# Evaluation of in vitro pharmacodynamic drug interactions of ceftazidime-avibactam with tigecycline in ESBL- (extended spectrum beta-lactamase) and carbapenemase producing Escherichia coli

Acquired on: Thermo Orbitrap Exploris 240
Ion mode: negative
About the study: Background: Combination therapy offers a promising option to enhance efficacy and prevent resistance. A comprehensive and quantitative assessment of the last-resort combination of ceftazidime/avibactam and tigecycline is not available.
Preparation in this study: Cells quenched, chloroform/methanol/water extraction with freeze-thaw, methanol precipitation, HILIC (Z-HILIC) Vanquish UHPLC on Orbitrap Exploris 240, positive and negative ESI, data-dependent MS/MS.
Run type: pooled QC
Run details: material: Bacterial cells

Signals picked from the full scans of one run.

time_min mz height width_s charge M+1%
0.85 253.1811 3.6e5 6 - -
0.85 303.1814 3.5e5 6 - -
0.85 329.2336 3.4e5 9 - -
0.85 333.1560 2.8e5 5 - -
0.85 421.2447 2.6e5 6 - -
0.85 303.1451 2.6e5 5 - -
0.85 363.2395 2.4e5 7 - -
0.85 243.1239 2.2e5 6 - -
0.85 299.0265 2.2e5 2 - -
0.85 263.1864 2.2e5 3 - -
0.85 137.0609 1.9e5 4 - -
0.85 335.1715 1.4e5 3 - -
0.85 341.2340 1.3e5 2 - -
0.86 172.1426 2.1e6 3 - -
0.86 243.1967 1.0e6 2 - -
0.86 241.1811 9.0e5 4 - -
0.86 183.1392 9.0e5 5 - -
0.86 241.1083 8.4e5 3 - -
0.86 151.0402 7.7e5 2 - -
0.86 277.1446 7.0e5 4 - -
0.86 229.1810 5.7e5 4 - -
0.86 257.2124 5.1e5 4 - -
0.86 321.1556 5.0e5 3 - -
0.86 362.2916 5.0e5 3 - -
0.86 307.1952 4.8e5 4 - -
0.86 317.1608 4.6e5 4 - -
0.86 379.1979 4.5e5 4 - -
0.86 298.0248 4.1e5 3 - -
0.86 327.1637 3.8e5 4 - -
0.86 229.1446 3.7e5 5 - -
0.86 259.1552 3.5e5 7 - -
0.86 195.1028 3.4e5 4 - -
0.86 245.1395 2.9e5 2 - -
0.86 289.1658 2.8e5 4 - -
0.86 87.0088 2.6e5 4 - -
0.86 679.4545 2.5e5 3 - -
0.86 111.0452 2.2e5 4 - -
0.86 259.1915 1.7e5 4 - -
0.86 327.2182 1.7e5 4 - -
0.86 291.1451 1.7e5 4 - -
0.86 295.1565 1.5e5 4 - -
0.87 220.1465 2.0e6 3 - -
0.87 269.1396 8.9e5 5 1 18
0.87 169.1236 8.6e5 4 - -
0.87 356.1720 7.7e5 3 - -
0.87 227.1655 6.9e5 4 - -
0.87 225.1497 5.7e5 10 - -
0.87 241.1447 5.1e5 4 - -
0.87 76.4999 4.3e5 2 - -
0.87 305.1970 3.7e5 6 - -
0.87 73.2947 3.6e5 2 - -
0.87 243.1602 2.7e5 5 - -
0.87 281.1759 2.4e5 4 - -
0.87 315.2544 2.3e5 4 - -
0.87 121.0296 2.0e5 16 - -
0.87 375.1793 1.7e5 3 - -
0.87 237.1130 1.4e5 4 - -
0.88 329.1528 1.9e6 3 1 15
0.88 209.1548 1.3e6 4 1 13
0.88 728.5230 1.2e6 9 - -
0.88 213.1498 1.1e6 3 1 14
0.88 348.2761 4.7e5 2 - -
0.88 177.0923 4.3e5 13 - -
0.88 199.1341 4.2e5 4 - -
0.88 495.2729 3.9e5 3 - -
0.88 266.0785 3.4e5 3 - -
0.88 215.1653 3.0e5 4 - -
0.88 343.2130 2.2e5 4 - -
0.88 201.1498 2.0e5 3 - -
0.88 275.1503 1.8e5 5 - -
0.88 219.1028 1.8e5 5 - -
0.88 325.1657 1.6e5 5 - -
0.89 242.1763 2.0e6 4 - -
0.89 481.2575 2.0e6 3 1 23
0.89 464.2784 1.9e6 3 1 22
0.89 143.1079 1.8e6 3 - -
0.89 483.2730 1.4e6 3 1 19
0.89 249.1133 1.3e6 4 - -
0.89 453.2820 8.8e5 2 - -
0.89 155.1079 6.3e5 3 - -
0.89 674.4760 6.2e5 8 1 47
0.89 632.4292 4.4e5 4 - -
0.89 201.1134 3.7e5 3 - -
0.89 275.1402 3.3e5 3 - -
0.89 277.1229 2.7e5 7 - -
0.89 292.2131 1.8e5 3 - -
0.89 217.1446 1.3e5 3 - -
0.89 200.9996 9.7e4 7 - -
0.90 634.4452 7.5e5 6 1 44
0.90 700.4918 7.4e5 9 1 33
0.90 416.3750 7.2e5 3 1 29
0.90 704.4880 2.5e5 3 - -
0.90 313.0996 2.2e5 6 - -
0.90 520.3045 1.9e5 3 - -
0.90 648.4605 1.8e5 7 - -
0.90 315.0966 8.6e4 5 - -
0.90 351.1852 8.5e4 5 - -
0.90 387.2759 8.3e4 17 - -
0.90 676.4550 7.4e4 2 - -
0.91 141.0170 8.9e5 4 - -
0.91 76.4999 8.1e5 8 - -
0.91 729.5265 4.6e5 10 - -
0.91 691.5104 3.9e5 9 1 28
0.91 79.9438 2.7e5 6 - -
0.91 731.5423 2.6e5 10 - -
0.91 306.0767 1.9e5 6 - -
0.91 658.4447 1.5e5 4 - -
0.91 732.5183 1.4e5 8 - -
0.91 606.4138 9.4e4 4 - -
0.91 85.9491 9.0e4 7 - -
0.91 73.6093 8.3e4 8 - -
0.91 731.5057 8.1e4 3 - -
0.91 261.1246 7.6e4 6 - -
0.92 201.0257 4.6e5 7 - -
0.92 676.4926 2.9e5 10 - -
0.92 191.0199 2.4e5 5 - -
0.92 217.0031 2.3e5 7 - -
0.92 79.6145 2.2e5 4 - -
0.92 79.3906 2.0e5 9 - -
0.92 76.6114 1.9e5 9 - -
0.92 740.5230 1.3e5 9 - -
0.92 78.0572 1.3e5 7 - -
0.92 756.5538 1.2e5 9 1 51
0.92 203.0232 1.0e5 6 - -
0.92 788.5075 8.4e4 3 - -
0.92 79.7260 7.6e4 8 - -
0.93 705.4899 1.0e5 4 - -
0.94 730.5392 5.5e5 11 - -
0.94 342.2403 3.4e5 10 - -
0.94 62.0215 8.6e4 31 - -
0.94 133.0144 8.5e4 6 - -
0.95 141.0171 1.1e6 3 - -
0.95 119.0171 3.3e5 18 - -
0.95 134.8649 1.9e5 12 - -
0.95 390.1808 1.8e5 9 - -
0.95 354.2041 1.6e5 9 - -
0.95 271.1665 9.3e4 9 - -
0.96 102.0562 1.0e5 16 - -
0.96 285.1458 8.1e4 6 - -
0.97 155.0019 7.6e5 9 - -
0.97 637.5351 1.5e5 9 - -
0.97 134.8663 1.3e5 13 - -
1.02 141.0171 1.2e6 4 1 5
1.02 171.1029 6.7e5 14 - -
1.02 314.2088 1.5e5 10 - -
1.02 378.2172 1.1e5 9 - -
1.02 145.0872 9.6e4 13 - -
1.02 133.9919 9.6e4 42 - -
1.02 187.0977 8.7e4 11 - -
1.02 372.1605 8.5e4 7 - -
1.02 374.1725 7.9e4 4 - -
1.02 408.1372 7.1e4 7 - -
1.03 340.1883 1.5e6 4 1 16
1.03 376.1651 1.1e6 6 1 18
1.03 129.0559 6.5e5 10 - -
1.03 403.1841 4.3e5 4 1 19
1.03 249.1359 3.0e5 12 1 16
1.03 243.1715 2.4e5 10 1 11
1.03 417.1996 7.7e4 8 - -
1.05 125.0358 2.3e5 9 - -
1.07 135.8949 1.2e5 21 - -
1.11 61.0206 7.7e4 19 - -
1.12 134.8948 1.0e6 18 - -
1.12 136.8918 3.0e5 20 - -
1.14 171.8318 1.3e5 6 - -
1.16 65.0146 3.3e5 4 - -
1.17 61.9884 1.8e6 6 - -
1.17 111.0201 1.6e6 2 - -
1.17 106.0412 6.3e5 2 - -
1.17 158.9393 7.7e4 14 - -
1.19 169.8338 3.3e5 11 - -
1.20 61.0181 2.2e6 6 - -
1.20 167.8369 3.8e5 11 - -
1.20 171.8320 1.2e5 10 - -
1.20 236.9530 7.2e4 9 - -
1.21 338.1978 8.6e4 9 - -
1.23 155.0019 8.8e5 8 - -
1.24 83.0251 1.0e6 4 - -
1.24 65.0146 9.8e5 4 - -
1.25 194.9060 3.0e5 8 - -
1.25 160.9357 1.1e5 10 - -
1.26 116.9287 1.3e6 3 - -
1.26 146.9661 9.0e4 5 - -
1.26 173.0044 7.7e4 4 - -
1.27 253.1115 4.0e5 4 - -
1.27 239.1264 3.1e5 4 - -
1.27 674.4763 3.0e5 9 - -
1.27 255.1005 2.0e5 5 - -
1.27 293.1802 1.5e5 4 - -
1.27 229.1559 8.5e4 14 - -
1.27 677.4953 8.5e4 6 - -
1.27 186.9738 8.0e4 4 - -
1.28 119.0171 7.5e5 19 - -
1.28 179.0384 4.9e5 23 - -
1.28 94.9807 4.4e5 20 - -
1.28 76.5000 2.4e5 4 - -
1.28 130.9443 2.4e5 11 - -
1.28 136.9914 1.5e5 11 - -
1.28 208.9348 1.4e5 12 - -
1.28 277.1482 1.1e5 3 - -
1.28 60.0180 1.1e5 3 - -
1.28 79.6146 9.7e4 6 - -
1.28 112.0169 8.8e4 11 - -
1.28 210.9318 8.0e4 8 - -
1.28 740.5235 7.6e4 10 - -
1.28 79.3906 7.3e4 4 - -
1.28 185.0749 7.3e4 4 - -
1.28 337.2365 7.3e4 9 - -
1.28 76.6114 7.2e4 4 - -
1.28 174.9549 7.0e4 9 - -
1.29 100.9337 3.2e5 13 - -
1.29 328.1688 2.2e5 11 - -
1.29 770.4947 1.3e5 6 - -
1.29 234.9217 1.1e5 17 - -
1.29 193.0232 1.0e5 16 - -
1.29 340.3307 8.2e4 14 - -
1.29 648.4603 7.1e4 5 - -
1.30 265.1481 1.3e6 21 1 12
1.30 232.9248 1.2e6 12 - -
1.30 172.9581 9.9e5 12 - -
1.30 196.9945 4.9e5 12 - -
1.30 166.0545 2.5e5 20 - -
1.30 292.9461 2.1e5 9 - -
1.30 397.2270 1.7e5 10 - -
1.30 156.0015 1.2e5 21 - -
1.30 173.9577 1.1e5 12 - -
1.30 363.1850 1.1e5 4 - -
1.32 292.8917 4.7e5 13 - -
1.32 106.0562 1.7e5 4 - -
1.32 314.9281 1.1e5 10 - -
1.32 316.9824 8.7e4 11 - -
1.33 310.9023 4.3e5 12 - -
1.33 185.1549 3.1e5 26 - -
1.33 114.9364 2.8e5 6 - -
1.33 150.0675 2.7e5 14 - -
1.33 353.2010 2.1e5 20 - -
1.33 116.9346 1.3e5 6 - -
1.33 727.5095 1.1e5 12 - -
1.33 178.0623 9.2e4 5 - -
1.33 685.4631 8.8e4 12 2 104
1.33 316.9280 7.1e4 6 - -
1.34 256.9613 8.1e5 12 - -
1.34 97.0408 4.3e5 9 - -
1.34 100.9993 2.4e5 5 - -
1.34 249.1498 2.3e5 7 - -
1.34 337.2059 1.3e5 20 - -
1.34 311.9018 9.6e4 11 - -
1.34 64.0193 8.8e4 6 - -
1.34 299.0082 7.1e4 9 - -
1.35 109.0408 1.2e6 5 - -
1.35 131.0364 1.0e6 4 - -
1.35 136.0518 4.2e5 13 - -
1.35 148.0518 3.8e5 4 - -
1.35 379.2528 2.1e5 12 - -
1.35 221.0308 1.4e5 14 - -
1.35 298.1298 1.3e5 24 - -
1.35 166.9839 1.1e5 17 - -
1.35 183.1392 1.1e5 7 - -
1.35 258.9580 1.1e5 9 - -
1.35 293.8913 1.1e5 11 - -
1.35 798.5261 7.5e4 11 - -
1.36 352.2136 3.3e5 39 - -
1.36 309.1748 3.3e5 11 - -
1.36 96.0568 2.8e5 13 - -
1.36 219.1028 1.4e5 6 - -
1.36 218.1049 7.6e4 9 - -
1.36 419.2446 7.5e4 5 - -
1.36 393.2685 7.4e4 9 - -
1.36 86.0248 7.2e4 10 - -
1.36 115.0514 7.1e4 6 - -
1.37 212.0943 3.6e5 9 - -
1.37 175.0627 3.3e5 13 - -
1.37 185.0836 2.3e5 8 - -
1.37 334.9388 1.9e5 12 - -
1.37 241.1204 1.2e5 6 - -
1.37 174.0674 9.8e4 8 - -
1.37 189.0895 8.6e4 7 - -
1.37 231.1000 8.6e4 6 - -
1.37 164.0831 7.6e4 12 - -
1.37 203.0940 7.5e4 5 - -
1.38 233.9244 1.8e5 14 - -
1.38 349.1693 1.5e5 3 - -
1.38 367.3587 9.9e4 11 - -
1.38 187.0979 9.5e4 12 - -
1.38 374.8952 7.7e4 11 - -
1.39 225.1108 2.4e5 4 - -
1.39 239.0959 2.3e5 4 - -
1.39 106.0387 2.0e5 7 - -
1.39 235.1216 1.6e5 27 - -
1.39 64.0067 9.7e4 5 - -
1.39 294.8884 8.0e4 9 - -
1.39 377.2370 8.0e4 11 - -
1.39 61.9818 7.8e4 20 - -
1.39 121.0886 7.4e4 30 - -
1.39 420.9759 7.1e4 11 - -
1.40 351.2215 3.0e5 19 1 26
1.40 693.9807 1.4e5 11 - -
1.40 660.9567 1.1e5 15 - -
1.40 305.1272 1.0e5 7 - -
1.40 338.9642 7.5e4 8 - -
1.41 155.0019 2.2e6 6 - -
1.41 299.2593 1.7e5 13 - -
1.41 306.2191 1.5e5 9 - -
1.41 315.2543 1.4e5 5 - -
1.41 257.9608 1.3e5 13 - -
1.41 342.9983 9.3e4 9 - -
1.41 280.9976 9.1e4 11 - -
1.41 183.0110 9.0e4 8 - -
1.41 227.1655 8.5e4 21 - -
1.41 61.9952 8.1e4 6 - -
1.42 155.1079 3.7e5 4 - -
1.42 688.9846 1.1e5 20 - -
1.42 197.0833 9.7e4 7 - -
1.42 254.1158 8.2e4 11 - -
1.42 214.1100 7.7e4 6 - -
1.43 66.0098 1.4e6 4 - -
1.43 673.4627 5.3e5 20 - -
1.43 263.1289 3.6e5 4 - -
1.43 319.2315 2.6e5 12 - -
1.43 135.0678 1.8e5 12 - -
1.43 160.0518 1.2e5 18 - -
1.43 135.0202 1.1e5 10 - -
1.43 293.1957 1.1e5 6 - -
1.43 716.0088 8.7e4 17 - -
1.43 397.3332 7.9e4 6 - -
1.43 381.2323 7.8e4 20 - -
1.43 139.0514 7.6e4 10 - -
1.44 305.2158 8.2e5 11 - -
1.44 337.1847 2.3e5 7 - -
1.44 169.1236 2.0e5 5 - -
1.44 162.9826 2.0e5 4 - -
1.44 85.9997 1.7e5 19 - -
1.44 137.1047 1.2e5 41 - -
1.44 156.9988 9.9e4 20 - -
1.44 118.9927 9.1e4 4 - -
1.44 73.2942 9.1e4 6 - -
1.44 255.1969 8.9e4 4 - -
1.44 61.0206 7.1e4 6 - -
1.45 90.0098 2.0e6 3 - -
1.45 130.0412 1.5e6 8 - -
1.45 99.0201 1.4e6 2 - -
1.45 108.0204 1.3e6 2 - -
1.45 65.9986 1.2e6 4 - -
1.45 121.0521 1.2e6 9 - -
1.45 124.0518 1.1e6 13 - -
1.45 68.0143 1.0e6 6 - -
1.45 67.0302 9.1e5 6 - -
1.45 122.0361 9.0e5 6 - -
1.45 104.0256 8.7e5 3 - -
1.45 116.0256 8.4e5 6 - -
1.45 69.0095 7.5e5 6 - -
1.45 201.1135 7.3e5 3 - -
1.45 134.0361 6.1e5 13 - -
1.45 107.0252 5.5e5 6 - -
1.45 117.0208 5.0e5 3 - -
1.45 158.0474 5.0e5 2 - -
1.45 149.0471 4.2e5 6 - -
1.45 105.0460 4.1e5 8 - -
1.45 79.0302 3.7e5 2 - -
1.45 155.0365 3.6e5 3 - -
1.45 95.0252 3.5e5 15 - -
1.45 147.0314 3.5e5 3 - -
1.45 134.0599 3.4e5 7 - -
1.45 84.0285 3.3e5 5 - -
1.45 89.0146 3.3e5 4 - -
1.45 143.0365 3.2e5 3 - -
1.45 93.0095 3.1e5 4 - -
1.45 135.0314 2.6e5 4 - -
1.45 119.0364 2.5e5 4 - -
1.45 161.0471 2.4e5 16 - -
1.45 146.0362 2.3e5 9 - -
1.45 137.0358 2.3e5 4 - -
1.45 120.0205 2.1e5 4 - -
1.45 170.0475 2.1e5 11 - -
1.45 148.0630 1.9e5 16 - -
1.45 146.0474 1.6e5 7 - -
1.45 132.0205 1.5e5 3 - -
1.45 75.0088 1.5e5 15 - -
1.45 74.0248 1.4e5 9 - -
1.45 94.0048 1.4e5 6 - -
1.45 158.0555 1.3e5 12 - -
1.45 98.0361 1.3e5 5 - -
1.45 694.4875 1.2e5 16 - -
1.45 150.0311 1.2e5 6 - -
1.45 137.0470 1.1e5 6 - -
1.45 200.0580 1.1e5 7 - -
1.45 94.0411 1.1e5 12 - -
1.45 187.0821 1.1e5 19 - -
1.45 513.3224 9.2e4 3 - -
1.45 209.0856 8.1e4 3 - -
1.46 133.0521 1.9e6 8 - -
1.46 118.0412 1.2e6 9 - -
1.46 123.0565 3.5e5 9 - -
1.46 672.4552 1.7e5 5 - -
1.46 680.4706 1.6e5 6 2 61
1.46 272.2315 1.0e5 6 - -
1.46 708.5012 8.3e4 12 - -
1.47 329.1528 1.5e6 4 1 19
1.47 220.1466 1.3e6 4 1 8
1.47 375.1796 6.0e5 6 1 26
